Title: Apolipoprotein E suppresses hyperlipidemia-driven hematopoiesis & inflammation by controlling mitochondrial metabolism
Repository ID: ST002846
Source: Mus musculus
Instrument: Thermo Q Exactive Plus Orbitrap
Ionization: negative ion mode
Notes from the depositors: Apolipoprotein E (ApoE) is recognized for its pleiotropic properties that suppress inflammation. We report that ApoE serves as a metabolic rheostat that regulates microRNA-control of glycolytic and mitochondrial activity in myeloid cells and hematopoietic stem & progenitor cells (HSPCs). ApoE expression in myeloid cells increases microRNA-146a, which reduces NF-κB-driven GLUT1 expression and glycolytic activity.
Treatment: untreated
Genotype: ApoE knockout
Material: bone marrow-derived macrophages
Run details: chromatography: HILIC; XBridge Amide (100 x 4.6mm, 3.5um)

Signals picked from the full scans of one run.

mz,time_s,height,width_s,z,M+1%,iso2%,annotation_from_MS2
301.052,227,2.5e6,10,-,-,-,
159.066,229,1.8e7,8,1,7,-,
243.197,229,1.1e7,8,1,14,-,
115.077,229,9.9e6,8,1,7,-,
273.098,229,5.3e6,8,1,11,-,
265.075,229,4.4e6,66,1,9,-,
171.012,229,2.4e6,7,-,-,-,
283.192,229,1.7e6,12,1,17,-,
213.150,231,1.5e7,8,1,12,-,
173.082,231,6.8e6,14,1,8,-,
143.108,231,6.5e6,8,1,7,-,
267.160,231,3.4e6,8,1,16,-,
215.129,231,3.3e6,12,1,13,-,
253.145,232,2.3e7,9,1,14,1,
215.165,232,2.0e7,9,1,12,-,
187.134,232,1.3e7,9,1,9,-,
177.092,232,1.0e7,7,1,9,-,
199.134,232,9.0e6,9,1,11,-,
201.150,232,8.4e6,15,1,11,-,
229.181,232,8.1e6,12,1,15,-,
201.113,232,8.0e6,9,1,9,-,
221.082,232,3.6e6,9,1,14,-,
209.155,232,3.0e6,9,1,13,-,
285.207,232,2.0e6,7,1,15,-,
554.348,232,1.9e6,7,1,29,-,
245.176,232,1.9e6,9,1,13,-,
289.121,232,1.7e6,5,-,-,-,
287.223,232,1.5e6,9,-,-,-,
289.130,232,1.5e6,9,-,-,-,
217.145,232,1.4e6,9,-,-,-,
259.155,232,1.3e6,9,1,14,-,
245.103,232,1.2e6,9,-,-,-,
261.134,232,1.1e6,9,-,-,-,
213.077,232,1.1e6,9,-,-,-,
173.119,234,3.6e7,7,1,9,-,
82.955,234,2.2e7,9,-,-,-,
129.056,234,1.4e7,7,1,6,-,
171.103,234,1.3e7,9,1,8,-,
353.050,234,1.1e7,7,1,20,4,
227.129,234,1.1e7,7,1,12,-,
185.119,234,9.5e6,7,1,10,-,
333.092,234,7.2e6,7,1,15,-,
84.952,234,7.0e6,9,-,-,-,
192.049,234,3.1e6,7,-,-,-,
242.176,234,2.9e6,7,1,15,-,
157.051,234,2.9e6,9,1,7,-,
129.092,234,2.7e6,10,-,-,-,
211.098,234,2.7e6,7,-,-,-,
231.160,234,2.1e6,9,1,11,-,
257.176,234,2.0e6,9,1,14,-,
189.113,234,1.9e6,12,1,8,-,
163.077,234,1.9e6,7,-,-,-,
255.160,234,1.8e6,14,1,18,-,
243.124,234,1.7e6,9,1,14,-,
391.286,234,1.7e6,7,1,27,-,
259.192,234,1.5e6,9,-,-,-,
582.379,234,1.5e6,7,1,27,-,
193.087,234,1.4e6,7,-,-,-,
203.129,234,1.3e6,7,-,-,-,
215.093,234,1.3e6,12,1,11,-,
500.279,234,1.2e6,7,-,-,-,
209.095,234,1.2e6,9,-,-,-,
159.103,236,6.4e6,12,1,9,-,
188.898,237,4.4e6,7,-,-,-,
190.895,237,3.0e6,7,-,-,-,
61.988,237,2.5e6,5,-,-,-,
82.955,239,1.6e7,12,-,-,-,
141.017,239,1.3e7,20,-,-,-,
167.932,239,5.2e6,7,-,-,-,
89.025,239,2.5e6,89,-,-,-,C3H5O3-
169.929,239,1.7e6,7,-,-,-,
217.003,241,1.7e6,22,1,6,-,
61.988,242,1.9e7,5,-,-,-,
155.002,242,5.8e6,78,-,-,-,
201.026,242,1.1e6,22,-,-,-,
89.025,244,2.7e6,12,-,-,-,
60.017,248,3.8e6,7,-,-,-,
61.988,249,6.7e7,5,-,-,-,
146.966,251,1.1e7,12,-,-,-,
119.035,251,1.1e7,70,-,-,-,
247.893,251,3.9e6,39,-,-,-,
209.949,253,1.6e8,32,1,12,14,
243.899,253,7.4e7,43,-,-,-,
245.895,253,2.9e7,43,-,-,-,
244.897,253,2.2e7,41,-,-,-,
225.927,253,1.5e6,34,-,-,-,
128.035,254,1.1e6,48,-,-,-,C5H6NO3-
61.988,256,1.0e8,8,-,-,-,
89.025,256,2.5e6,14,-,-,-,
61.988,258,1.1e8,8,-,-,-,
198.905,259,4.2e6,31,-,-,-,
197.907,259,2.9e6,19,-,-,-,
240.925,259,2.0e6,24,-,-,-,
124.984,259,1.8e6,34,-,-,-,
248.894,259,1.1e6,27,-,-,-,
245.903,259,1.1e6,43,-,-,-,
201.077,259,1.1e6,25,1,10,-,
146.966,263,1.2e7,41,-,-,-,
61.988,264,1.1e8,7,1,0,1,
161.914,264,8.3e6,41,-,-,-,
